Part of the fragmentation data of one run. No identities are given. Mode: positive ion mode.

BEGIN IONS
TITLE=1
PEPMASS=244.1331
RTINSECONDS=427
128.0633 5
131.0487 48
145.0639 5
159.0449 17
173.0598 8
175.0403 9
185.0588 4
187.0404 13
189.0545 100
190.0592 10
197.0603 4
201.0549 15
203.0725 5
213.0533 5
227.0684 4
244.1310 8
END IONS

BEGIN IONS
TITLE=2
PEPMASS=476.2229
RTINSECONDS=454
121.0282 9
229.0871 9
236.1459 10
251.0689 20
269.0809 6
293.1164 7
327.0885 7
335.2599 12
342.1132 28
390.1096 5
392.1282 8
394.1465 6
404.1302 7
410.1010 6
418.1493 6
420.1579 17
474.3805 7
476.2233 100
END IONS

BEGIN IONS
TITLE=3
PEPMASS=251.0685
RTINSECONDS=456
118.9225 13
136.9328 20
143.0739 9
154.9404 9
167.0719 15
182.0970 10
194.0987 22
195.1057 14
197.1133 10
200.9843 11
210.1265 57
210.9678 15
220.1097 14
228.9781 12
234.1305 31
235.1327 16
237.1154 13
251.0681 100
END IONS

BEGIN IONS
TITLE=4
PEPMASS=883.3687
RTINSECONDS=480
175.0390 12
187.0389 9
203.0706 66
204.0741 12
215.0338 11
215.0709 9
239.0724 4
245.0810 70
246.0850 10
257.0810 95
258.0839 14
313.1439 100
314.1472 18
327.1601 10
489.1549 19
490.1585 5
557.2193 11
558.2224 6
END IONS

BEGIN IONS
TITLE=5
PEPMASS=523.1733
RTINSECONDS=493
161.1314 3
184.0748 5
226.1223 2
242.1219 2
243.1068 2
260.1004 2
265.0841 26
266.0890 4
266.1544 3
271.0994 3
281.0786 12
282.0827 3
296.1636 2
299.0923 2
311.1256 2
337.2794 2
521.1619 3
523.1741 100
END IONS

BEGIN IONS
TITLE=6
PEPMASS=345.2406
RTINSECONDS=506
81.0322 12
95.0879 5
125.0584 13
207.0988 8
243.1736 14
312.1125 4
343.2243 100
345.2374 68
END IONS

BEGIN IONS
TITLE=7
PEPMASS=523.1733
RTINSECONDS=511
133.1017 1
229.0887 2
236.1411 2
259.0975 2
260.0941 1
264.1358 1
265.0840 23
266.0840 4
267.0957 1
281.0797 9
282.0852 3
299.0959 2
327.1594 3
393.2045 2
467.3232 1
481.3669 1
520.2335 2
523.1747 100
END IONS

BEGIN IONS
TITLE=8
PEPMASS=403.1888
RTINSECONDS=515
81.0720 3
121.1002 4
131.0838 6
157.0126 3
161.1367 3
185.0770 7
191.1866 3
245.0802 5
259.1543 6
327.1758 3
334.1185 22
335.1260 48
336.1250 13
381.2168 5
400.2563 3
401.2754 5
401.3236 3
403.1917 100
END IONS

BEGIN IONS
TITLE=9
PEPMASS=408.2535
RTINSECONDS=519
86.0229 12
107.0502 6
121.0283 100
147.0660 5
152.0735 6
164.0693 6
173.0956 4
180.0653 38
181.0667 6
187.0755 11
230.1190 6
246.1143 43
247.1168 4
248.1278 4
408.2532 63
END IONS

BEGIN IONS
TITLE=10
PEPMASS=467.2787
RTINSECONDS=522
121.1003 5
167.0858 5
187.0748 6
194.0980 5
201.0939 6
211.0742 8
220.1115 5
224.1444 9
229.0861 100
230.0904 17
234.1280 11
235.1353 7
247.0977 14
250.1595 44
251.1626 9
449.2702 36
450.2723 11
467.2797 9
END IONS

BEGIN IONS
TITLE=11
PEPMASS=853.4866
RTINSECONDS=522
257.0820 23
313.1442 42
314.1492 5
381.2065 11
493.3285 7
595.3972 100
596.3993 38
597.4045 10
808.0068 7
END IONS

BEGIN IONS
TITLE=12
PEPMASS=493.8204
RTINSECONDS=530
181.0880 6
196.1120 11
220.1117 12
234.1277 16
235.1352 18
250.1597 100
251.1626 20
252.1751 40
253.1803 7
493.8204 60
END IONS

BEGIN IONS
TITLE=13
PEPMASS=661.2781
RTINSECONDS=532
335.1225 4
403.1892 100
404.1929 30
405.1935 5
END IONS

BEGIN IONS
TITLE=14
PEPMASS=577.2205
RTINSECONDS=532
125.0577 8
181.0878 6
257.0782 7
259.0987 6
313.1428 9
321.1435 4
335.1297 4
345.2415 14
346.2475 16
349.1413 54
350.1451 13
397.3473 27
398.3504 7
477.2646 9
510.2361 4
575.2773 6
575.4153 4
577.2182 100
END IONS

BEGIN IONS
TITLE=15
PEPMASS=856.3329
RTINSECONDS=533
215.0334 8
257.0807 50
258.0858 7
302.1039 9
313.1444 100
314.1463 26
315.1493 4
END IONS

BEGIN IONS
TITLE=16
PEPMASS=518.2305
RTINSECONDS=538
229.0478 2
229.0866 4
252.1339 2
257.0849 2
259.0976 23
260.1021 5
273.0698 2
310.0692 3
313.1437 3
314.1441 2
340.1161 5
342.2062 3
357.1348 8
462.1633 2
464.1877 2
515.3063 3
516.2624 2
518.2328 100
END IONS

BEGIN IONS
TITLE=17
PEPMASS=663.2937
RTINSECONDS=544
259.0978 3
265.0828 3
267.0632 6
313.2750 6
315.2338 2
333.2472 2
334.1144 2
335.1239 7
336.1227 2
345.2416 2
354.1325 2
403.1894 16
404.1956 4
493.1604 1
660.3031 2
661.2263 2
661.2791 2
663.2932 100
END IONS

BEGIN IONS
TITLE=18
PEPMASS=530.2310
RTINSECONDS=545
120.0451 5
168.0810 5
196.1127 5
199.1310 4
221.1192 5
250.1630 6
265.0836 90
266.0865 12
266.1548 5
288.1356 12
289.1342 4
306.1379 4
354.1369 12
530.2310 100
END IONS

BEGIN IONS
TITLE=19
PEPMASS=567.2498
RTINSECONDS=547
233.1202 9
234.1278 17
235.1351 7
244.0609 59
245.0656 10
248.1451 8
250.1603 60
251.1644 19
272.0554 100
273.0600 22
274.0718 16
324.0866 7
338.1014 7
463.1882 6
521.2090 80
522.2119 29
565.2564 16
567.2509 62
END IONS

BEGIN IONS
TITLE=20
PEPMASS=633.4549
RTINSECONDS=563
121.0297 5
196.1128 3
217.1197 2
250.1535 2
251.0725 2
266.1536 2
313.1445 5
319.0883 2
334.1162 9
335.1276 13
336.1249 2
390.1972 2
403.1869 37
404.1940 5
630.3236 2
631.2701 2
631.3273 2
633.4538 100
END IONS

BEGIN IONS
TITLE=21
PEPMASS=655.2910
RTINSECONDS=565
214.1247 21
245.0818 18
257.0816 27
259.0986 39
271.0937 16
273.1130 24
287.0934 29
301.1436 42
313.1451 95
314.1480 22
315.1591 34
325.1466 15
343.1533 91
344.1608 20
381.2066 81
382.2113 22
401.2671 100
652.2452 15
END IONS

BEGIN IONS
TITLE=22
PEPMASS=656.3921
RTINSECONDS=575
180.0802 10
181.0882 38
182.0936 9
196.1118 29
214.1227 43
233.0807 25
256.1723 11
266.1524 23
275.0974 14
284.1635 48
285.1653 11
302.1747 44
303.1743 9
306.1459 27
307.1459 15
321.1481 12
373.2349 26
656.3907 100
END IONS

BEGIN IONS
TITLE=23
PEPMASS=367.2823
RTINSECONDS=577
83.0829 5
121.1026 6
141.0238 4
159.1150 5
161.1269 4
163.1469 6
181.0880 7
187.0732 5
210.0920 8
229.1429 4
237.1045 4
242.1060 4
265.1885 7
277.1324 5
297.1155 10
343.1731 5
365.2596 11
367.2830 100
END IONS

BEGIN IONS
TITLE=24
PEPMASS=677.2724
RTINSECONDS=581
349.1385 4
403.1895 100
404.1919 28
405.1910 4
677.2735 76
END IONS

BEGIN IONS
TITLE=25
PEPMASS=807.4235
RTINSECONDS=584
403.1881 57
404.1924 17
405.2423 5
427.2245 100
428.2292 29
429.2317 4
END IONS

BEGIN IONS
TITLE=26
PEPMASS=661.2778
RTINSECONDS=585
142.0650 8
198.1273 13
259.0972 5
281.0793 7
308.1641 21
309.1648 5
373.2365 31
374.2411 7
403.1888 100
404.1951 25
658.4080 70
659.4115 36
661.2774 9
END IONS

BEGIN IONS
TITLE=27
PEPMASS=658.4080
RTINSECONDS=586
142.0646 12
181.0885 5
196.1156 6
198.1277 24
199.1355 4
200.1081 4
212.1062 3
226.1221 8
268.1716 3
308.1633 26
309.1663 6
373.2372 40
374.2419 10
381.2062 9
403.1871 36
427.2255 6
656.3921 13
658.4081 100
END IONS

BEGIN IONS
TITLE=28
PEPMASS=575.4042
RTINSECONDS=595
86.0963 100
183.1490 20
199.1804 20
211.1436 18
227.1749 37
234.1300 14
235.1363 10
250.1574 39
252.1752 15
309.1038 9
324.1234 69
324.2262 10
325.1308 12
345.2427 12
346.0305 21
349.1454 17
381.2101 11
518.8685 14
END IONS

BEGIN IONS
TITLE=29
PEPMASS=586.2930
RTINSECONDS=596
147.0827 1
176.0733 3
246.1158 1
259.0990 2
309.1130 1
314.1478 1
315.1474 2
319.0953 3
327.1616 4
334.1190 13
335.1263 8
336.1271 2
340.1175 2
403.1918 3
466.3303 8
476.2166 2
516.2136 2
586.2926 100
END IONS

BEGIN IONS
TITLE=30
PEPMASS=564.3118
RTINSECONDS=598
184.1121 9
185.1160 8
194.0896 13
215.0376 9
229.0916 8
236.1110 14
245.0789 14
252.1766 15
257.0812 34
265.0854 10
271.0936 9
287.1283 25
313.1419 100
314.1473 32
381.2058 8
496.2474 9
561.3338 9
564.3094 100
END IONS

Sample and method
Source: Citrus sinensis
Mass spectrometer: maXis 4G
Study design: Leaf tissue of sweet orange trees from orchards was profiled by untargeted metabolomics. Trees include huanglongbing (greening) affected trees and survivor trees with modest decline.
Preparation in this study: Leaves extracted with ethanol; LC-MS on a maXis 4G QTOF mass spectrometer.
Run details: method: maXis 4G LC-MS; extract: ethanol; material: leaf
Study: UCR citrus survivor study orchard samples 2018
